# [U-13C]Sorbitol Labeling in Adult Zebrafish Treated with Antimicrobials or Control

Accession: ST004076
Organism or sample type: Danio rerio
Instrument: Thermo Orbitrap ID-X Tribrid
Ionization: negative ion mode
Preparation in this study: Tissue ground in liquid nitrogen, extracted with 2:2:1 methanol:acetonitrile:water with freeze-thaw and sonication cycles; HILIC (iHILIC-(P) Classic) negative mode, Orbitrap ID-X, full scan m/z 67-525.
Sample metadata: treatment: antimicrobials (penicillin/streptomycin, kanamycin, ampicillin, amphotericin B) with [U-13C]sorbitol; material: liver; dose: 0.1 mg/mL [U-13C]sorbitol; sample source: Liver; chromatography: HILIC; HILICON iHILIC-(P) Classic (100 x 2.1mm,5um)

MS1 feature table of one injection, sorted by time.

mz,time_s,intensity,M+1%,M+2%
174.947,670,1.3e4,-,-
174.949,671,7.6e3,-,-
142.022,671,7.1e3,-,-
96.977,672,3.3e3,-,-
68.996,672,4.3e3,-,-
162.984,673,8.1e3,-,-
83.026,673,4.0e3,-,-
217.005,673,8.1e3,-,-
88.041,673,3.5e3,-,-
283.266,675,3.5e3,-,-
182.013,676,8.0e3,-,-
336.887,676,3.7e3,-,-
98.974,677,4.7e3,-,-
112.052,677,4.3e3,-,-
73.030,677,3.3e3,-,-
159.965,678,6.1e3,-,-
356.104,678,5.0e3,23,-
99.007,678,5.2e3,-,-
333.059,678,4.5e3,-,-
96.972,679,2.3e4,-,-
120.038,679,1.3e4,-,-
140.917,679,5.8e3,-,-
141.020,679,2.1e4,-,-
161.045,681,5.2e3,-,-
73.030,681,2.7e4,-,-
156.947,682,3.7e3,-,-
260.975,682,4.6e3,-,-
134.047,682,3.9e3,-,-
298.932,682,3.7e3,-,-
141.013,683,5.1e3,-,-
98.025,684,4.2e3,-,-
102.056,684,3.3e3,-,-
112.052,684,6.5e3,-,-
101.025,684,6.2e3,-,-
89.025,685,1.1e5,-,-
99.020,685,4.3e3,-,-
132.869,685,3.3e3,-,-
282.957,686,3.6e3,-,-
82.041,686,3.5e3,-,-
146.966,687,6.3e4,-,-
